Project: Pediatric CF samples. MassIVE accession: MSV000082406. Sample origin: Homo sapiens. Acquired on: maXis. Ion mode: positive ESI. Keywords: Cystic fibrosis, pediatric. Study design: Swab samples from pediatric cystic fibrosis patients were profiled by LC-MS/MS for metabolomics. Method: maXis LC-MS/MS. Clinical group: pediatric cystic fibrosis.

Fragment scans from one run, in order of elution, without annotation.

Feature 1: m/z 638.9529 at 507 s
117.0914 = 0.085
117.1505 = 0.050
131.0726 = 0.053
145.0531 = 0.053
175.1332 = 0.336
176.1405 = 0.071
201.1153 = 0.057
233.1724 = 0.088
262.2149 = 0.055
291.2169 = 0.064
313.1942 = 0.053
315.1783 = 0.050
325.1959 = 1.000
326.1995 = 0.171
327.1413 = 0.060
327.2037 = 0.071
337.1031 = 0.774
338.1100 = 0.247
411.3636 = 0.061
412.3580 = 0.089
545.3638 = 0.054
637.4124 = 0.068

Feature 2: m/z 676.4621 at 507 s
149.0598 = 0.033
158.0809 = 0.046
163.0740 = 0.042
176.0938 = 0.022
243.0993 = 0.021
337.1040 = 0.504
338.1050 = 0.054
365.1343 = 1.000
366.1379 = 0.177
494.4157 = 0.029
512.4318 = 0.062
514.4034 = 0.178
515.4088 = 0.042

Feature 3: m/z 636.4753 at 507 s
117.0946 = 0.156
118.0981 = 0.108
133.0819 = 0.095
149.0651 = 0.110
175.1292 = 0.177
233.1734 = 0.293
283.1037 = 0.099
291.2130 = 0.122
325.1987 = 0.919
337.1029 = 1.000
338.1058 = 0.165
349.2533 = 0.110
365.1400 = 0.136
367.2797 = 0.099
389.2436 = 0.121
395.3599 = 0.113
411.3567 = 0.116
563.3832 = 0.116
633.3290 = 0.103
633.3959 = 0.184
633.4615 = 0.110
634.4636 = 0.184

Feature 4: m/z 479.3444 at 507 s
85.0983 = 0.077
101.0630 = 0.115
110.1117 = 0.100
133.0864 = 0.088
134.0004 = 0.082
135.0039 = 0.088
145.1047 = 0.082
167.0794 = 0.100
191.1746 = 0.083
195.1208 = 0.074
198.1384 = 0.072
205.1147 = 0.086
209.1369 = 0.112
225.0527 = 0.107
233.0774 = 0.090
286.0016 = 0.080
299.2819 = 0.087
337.0943 = 0.126
381.3472 = 0.074
431.2548 = 0.078
477.3268 = 1.000
479.3465 = 0.886

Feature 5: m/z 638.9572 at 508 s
117.0917 = 0.251
118.1026 = 0.087
157.1219 = 0.096
175.1316 = 0.283
176.1357 = 0.091
177.1163 = 0.091
215.1235 = 0.111
233.1696 = 0.241
267.1552 = 0.094
291.2150 = 0.231
293.2198 = 0.101
325.1937 = 0.560
326.2053 = 0.098
337.1053 = 1.000
338.1086 = 0.237
389.2520 = 0.178
407.2991 = 0.098
411.3534 = 0.088
413.3723 = 0.096
447.2894 = 0.132
619.4539 = 0.087
621.4166 = 0.095

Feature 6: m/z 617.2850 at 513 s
89.0606 = 0.059
100.0786 = 0.070
133.0872 = 0.055
137.0405 = 0.065
157.0432 = 0.056
164.9217 = 0.067
194.0896 = 0.074
203.0537 = 0.181
213.1116 = 0.056
236.0979 = 0.053
293.2086 = 0.058
297.1057 = 0.065
307.0865 = 0.071
311.2178 = 0.059
317.1671 = 0.077
337.1071 = 0.168
353.1190 = 0.068
391.1765 = 0.051
411.3665 = 0.096
614.4480 = 0.053
615.4233 = 0.458
617.2826 = 1.000

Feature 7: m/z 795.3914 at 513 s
123.0463 = 0.030
125.0815 = 0.025
126.0259 = 0.027
217.1053 = 0.052
229.1889 = 0.025
271.2029 = 0.026
319.2177 = 0.024
337.0428 = 0.027
337.1033 = 0.312
338.1086 = 0.049
365.1369 = 0.035
372.2435 = 0.023
477.2706 = 0.026
481.2145 = 0.032
481.2766 = 1.000
482.2751 = 0.150
483.2893 = 0.041
486.3212 = 0.023
495.2576 = 0.027
496.2752 = 0.023
601.3230 = 0.057
602.3133 = 0.037

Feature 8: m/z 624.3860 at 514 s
93.0681 = 0.086
121.1046 = 0.109
159.1245 = 0.097
180.9870 = 0.414
186.1065 = 0.087
199.0002 = 0.125
207.1029 = 0.094
234.9982 = 0.108
237.0482 = 0.184
256.0596 = 0.084
262.9955 = 1.000
263.9934 = 0.127
281.0034 = 0.149
337.1074 = 0.098
362.3100 = 0.083
375.1152 = 0.259
411.3575 = 0.294
421.1928 = 0.091
449.1869 = 0.187
506.2746 = 0.083
621.3652 = 0.109
622.0374 = 0.108

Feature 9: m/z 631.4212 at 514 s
93.0689 = 0.443
133.0840 = 0.386
135.0808 = 0.325
142.1587 = 0.603
149.0603 = 0.428
164.1163 = 0.382
165.1255 = 0.332
176.1257 = 0.350
181.2087 = 0.353
185.1310 = 0.329
209.0527 = 0.343
224.8799 = 0.339
226.9564 = 0.353
247.1667 = 0.346
259.2007 = 0.371
319.2230 = 0.557
325.2700 = 0.454
365.1341 = 1.000
434.3987 = 0.357
542.2679 = 0.407
550.4007 = 0.353
629.4431 = 0.732

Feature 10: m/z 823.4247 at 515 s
164.9134 = 0.074
193.1211 = 0.073
198.2318 = 0.069
239.1668 = 0.070
299.2778 = 0.077
338.1050 = 0.117
365.1366 = 1.000
366.1354 = 0.111
367.2695 = 0.069
377.3143 = 0.080
395.0258 = 0.090
444.1285 = 0.076
459.2289 = 0.069
477.2301 = 0.077
477.3282 = 0.085
479.2657 = 0.198
479.3033 = 0.099
481.2757 = 0.836
482.2794 = 0.326
509.2558 = 0.086
613.4045 = 0.125
821.6798 = 0.072

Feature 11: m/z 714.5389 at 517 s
89.0621 = 0.151
106.9488 = 0.084
119.0146 = 0.077
123.1018 = 0.071
133.0881 = 0.135
193.1469 = 0.068
227.1215 = 0.068
259.1579 = 0.068
260.2424 = 0.085
271.0973 = 0.075
283.2609 = 1.000
284.2621 = 0.128
314.1476 = 0.069
337.1034 = 0.154
345.2154 = 0.084
361.2454 = 0.076
363.1063 = 0.068
372.1656 = 0.075
399.2445 = 0.072
401.2190 = 0.086
556.4625 = 0.076
619.4407 = 0.075

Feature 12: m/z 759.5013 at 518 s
115.0764 = 0.162
164.9280 = 0.174
173.0964 = 0.160
184.0708 = 0.517
227.1291 = 0.275
233.2239 = 0.166
337.1075 = 0.317
389.0359 = 0.198
389.1654 = 0.296
397.3744 = 0.223
409.3072 = 0.183
421.2625 = 0.303
423.7002 = 0.166
443.2846 = 0.176
445.2296 = 0.637
446.2279 = 0.200
461.2184 = 0.288
517.2996 = 0.168
542.3654 = 0.179
714.7625 = 0.240
742.5623 = 0.162
759.5083 = 1.000

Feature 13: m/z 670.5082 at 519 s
117.0931 = 0.096
149.0593 = 0.154
163.0748 = 0.120
164.0727 = 0.084
233.1722 = 0.058
245.2212 = 0.098
265.0404 = 0.058
279.1729 = 0.056
283.2623 = 1.000
284.2640 = 0.189
325.2002 = 0.142
327.2874 = 0.126
332.1729 = 0.056
337.1039 = 0.104
365.1345 = 0.147
366.1353 = 0.066
387.2203 = 0.063
389.2519 = 0.089
505.3372 = 0.057
563.3921 = 0.066
667.4282 = 0.088
668.3896 = 0.072

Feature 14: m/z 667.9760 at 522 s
115.0799 = 0.286
117.0891 = 0.246
135.1050 = 0.198
157.1186 = 0.199
166.1330 = 0.195
175.1309 = 0.759
186.1245 = 0.253
233.1736 = 0.260
291.2115 = 0.268
325.1952 = 0.472
331.2052 = 0.220
337.1051 = 0.263
365.1354 = 1.000
366.1455 = 0.301
387.3094 = 0.235
389.2528 = 0.248
442.3313 = 0.206
447.2868 = 0.232
563.3843 = 0.253
621.4154 = 0.283
666.4724 = 0.263
667.9772 = 0.204

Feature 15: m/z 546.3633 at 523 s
169.0512 = 0.075
177.0551 = 0.236
179.0676 = 0.232
187.0589 = 0.062
195.0657 = 0.093
205.0502 = 0.078
207.0646 = 0.191
208.0618 = 0.049
223.0581 = 0.593
225.0751 = 0.064
233.0437 = 0.061
241.0724 = 0.065
251.0555 = 1.000
252.0539 = 0.074
269.0657 = 0.249
270.0645 = 0.100
279.1204 = 0.177
297.1349 = 0.047
307.1133 = 0.051
325.1254 = 0.133
337.1004 = 0.286
338.1069 = 0.148

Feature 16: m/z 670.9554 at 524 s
117.0921 = 0.406
157.1035 = 0.355
157.1238 = 0.178
163.0793 = 0.430
175.1344 = 0.188
186.1299 = 0.211
233.1761 = 0.407
282.2719 = 0.164
283.2589 = 0.261
325.1999 = 0.238
331.2300 = 0.225
337.1070 = 0.248
365.1422 = 0.414
389.2500 = 0.283
447.2898 = 0.375
505.3383 = 0.287
551.3203 = 0.234
621.4121 = 0.314
650.6403 = 0.169
667.9600 = 0.232
668.6128 = 0.173
670.9532 = 1.000

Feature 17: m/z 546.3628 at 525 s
177.0544 = 0.157
179.0699 = 0.198
195.0628 = 0.089
205.0502 = 0.153
207.0657 = 0.104
208.0657 = 0.051
221.1178 = 0.047
223.0598 = 0.820
224.0617 = 0.061
233.0459 = 0.046
241.0692 = 0.177
251.0529 = 1.000
251.1273 = 0.045
252.0571 = 0.096
269.0637 = 0.330
279.1183 = 0.077
307.1136 = 0.089
325.1272 = 0.161
326.1305 = 0.047
337.1020 = 0.158
338.1122 = 0.068
544.4100 = 0.055

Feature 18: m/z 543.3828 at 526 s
177.0530 = 0.091
177.1332 = 0.036
179.0791 = 0.068
187.1478 = 0.042
190.1048 = 0.033
197.0793 = 0.046
205.0449 = 0.058
207.0650 = 0.056
221.1171 = 0.040
223.0594 = 0.259
233.1103 = 0.035
241.0633 = 0.052
251.0540 = 0.612
269.0632 = 0.113
281.2223 = 0.036
283.2599 = 0.057
307.1169 = 0.049
325.1272 = 0.055
333.2335 = 0.060
337.1013 = 0.083
541.4319 = 0.037
543.3822 = 1.000

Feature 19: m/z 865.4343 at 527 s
164.9200 = 0.081
177.1063 = 0.040
251.1047 = 0.040
291.2458 = 0.043
323.2579 = 0.043
326.8297 = 0.044
327.2008 = 0.060
337.1021 = 0.205
392.3179 = 0.040
431.3546 = 0.045
481.4137 = 0.046
532.4354 = 0.040
549.2927 = 0.053
551.2484 = 0.040
551.3187 = 1.000
552.3229 = 0.306
553.2734 = 0.043
553.3229 = 0.071
862.5020 = 0.045
862.5681 = 0.067
863.5353 = 0.045
863.5930 = 0.066

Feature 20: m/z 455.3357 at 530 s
96.0871 = 0.058
113.0943 = 0.054
124.1171 = 0.059
131.0859 = 0.060
131.1062 = 0.069
137.1333 = 0.072
143.0803 = 0.053
145.0998 = 0.117
161.1451 = 0.058
204.1427 = 0.053
253.1244 = 0.058
254.1396 = 0.058
276.2724 = 0.066
379.3152 = 0.053
407.3246 = 0.118
407.3619 = 0.054
423.3694 = 0.068
435.3418 = 0.072
437.3415 = 0.070
438.3395 = 0.062
453.3394 = 0.117
455.3370 = 1.000

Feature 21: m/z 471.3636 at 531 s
95.0479 = 0.050
155.1049 = 0.044
157.1065 = 0.047
161.1287 = 0.060
162.1334 = 0.040
169.0145 = 0.062
171.0827 = 0.040
172.1126 = 0.054
201.1391 = 0.039
237.1597 = 0.040
263.1597 = 0.046
305.2900 = 0.045
317.2071 = 0.045
332.2178 = 0.061
340.2666 = 0.044
380.3132 = 0.043
395.2736 = 0.055
432.3378 = 0.040
455.3633 = 0.067
463.4566 = 0.040
469.3155 = 0.053
471.3684 = 1.000

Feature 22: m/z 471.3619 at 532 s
95.0863 = 0.114
105.0678 = 0.086
135.1159 = 0.106
149.1337 = 0.070
157.1047 = 0.071
169.0125 = 0.079
175.1147 = 0.071
184.0708 = 0.077
189.1572 = 0.087
203.1102 = 0.073
231.1470 = 0.069
255.2083 = 0.071
257.1481 = 0.077
257.1931 = 0.071
287.2086 = 0.118
304.1918 = 0.081
311.1888 = 0.071
381.1790 = 0.071
453.3307 = 0.118
469.3184 = 0.129
469.3663 = 0.091
471.3552 = 1.000

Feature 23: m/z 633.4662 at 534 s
141.0916 = 0.056
267.2118 = 0.066
269.0951 = 0.057
319.2227 = 0.146
321.2430 = 0.155
322.2484 = 0.074
333.2007 = 0.139
335.2189 = 0.578
336.2192 = 0.179
337.0964 = 0.071
337.2336 = 0.230
353.2254 = 0.054
425.3327 = 0.061
463.2336 = 0.061
515.3298 = 0.060
575.3522 = 0.067
613.4489 = 0.082
615.4190 = 0.079
630.4384 = 0.138
630.4744 = 0.119
631.4514 = 1.000
633.4603 = 0.842

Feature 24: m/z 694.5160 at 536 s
99.0829 = 0.177
117.0924 = 0.391
118.0944 = 0.151
157.1213 = 0.168
166.0946 = 0.162
175.1302 = 0.617
177.1427 = 0.205
186.1253 = 0.259
204.1525 = 0.157
231.1564 = 0.164
233.1730 = 0.972
291.2138 = 0.183
337.1031 = 1.000
338.1133 = 0.165
365.1299 = 0.134
389.2541 = 0.136
447.2869 = 0.164
620.3973 = 0.159
679.4768 = 0.133
691.4263 = 0.211
691.4680 = 0.271
692.4299 = 0.238

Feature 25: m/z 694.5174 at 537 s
117.0905 = 0.792
157.1010 = 0.110
157.1201 = 0.215
175.1328 = 0.559
186.1245 = 0.176
233.1725 = 1.000
251.1892 = 0.170
291.2117 = 0.214
331.2296 = 0.231
337.1081 = 0.726
338.1057 = 0.346
349.2540 = 0.213
365.1345 = 0.106
367.2704 = 0.129
389.2530 = 0.292
407.3006 = 0.122
429.2742 = 0.122
447.2900 = 0.222
465.3402 = 0.118
505.3203 = 0.109
679.4674 = 0.138
691.4431 = 0.126

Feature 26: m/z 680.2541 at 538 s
337.1035 = 0.475
338.1086 = 0.080
339.1089 = 0.026
365.1351 = 1.000
366.1390 = 0.229
367.1419 = 0.048
677.4329 = 0.023

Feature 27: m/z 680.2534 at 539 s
337.1033 = 0.493
338.1064 = 0.068
365.1367 = 1.000
366.1363 = 0.198
677.3685 = 0.022
677.4274 = 0.030
678.4266 = 0.025

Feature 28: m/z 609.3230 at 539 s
109.1056 = 0.124
133.0854 = 0.076
148.1130 = 0.076
177.1159 = 0.102
194.1234 = 0.111
262.1367 = 0.075
309.2802 = 0.283
310.2827 = 0.140
327.2271 = 1.000
328.2288 = 0.203
337.1031 = 0.136
365.1389 = 0.078
395.3674 = 0.262
397.3754 = 0.114
413.3839 = 0.159
497.2050 = 0.130
507.3536 = 0.087
553.2578 = 0.269
606.5543 = 0.076
607.3666 = 0.130
607.4195 = 0.163
609.3242 = 0.797

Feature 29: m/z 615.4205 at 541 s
90.0912 = 0.036
149.0497 = 0.039
161.1309 = 0.048
171.1379 = 0.035
219.9852 = 0.034
239.0137 = 0.048
257.0977 = 0.041
265.1882 = 0.038
265.2513 = 0.046
285.1786 = 0.034
289.0950 = 0.038
295.1884 = 0.036
309.2754 = 0.063
317.1731 = 0.077
331.2809 = 0.037
337.1056 = 0.073
411.2713 = 0.036
425.3406 = 0.077
613.3515 = 0.034
613.4094 = 0.088
613.4515 = 0.037
615.4203 = 1.000

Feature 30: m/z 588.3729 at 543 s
121.0996 = 0.058
147.1174 = 0.066
150.0710 = 0.059
157.0164 = 0.081
190.9944 = 0.270
201.0867 = 0.056
209.0076 = 0.348
210.0094 = 0.108
221.0953 = 0.064
232.0983 = 0.079
237.0018 = 1.000
238.0066 = 0.114
255.0116 = 0.698
305.2466 = 0.074
306.2501 = 0.074
311.0760 = 0.097
327.2147 = 0.069
328.2493 = 0.060
378.3651 = 0.062
424.2379 = 0.082
585.4108 = 0.059
586.4418 = 0.077
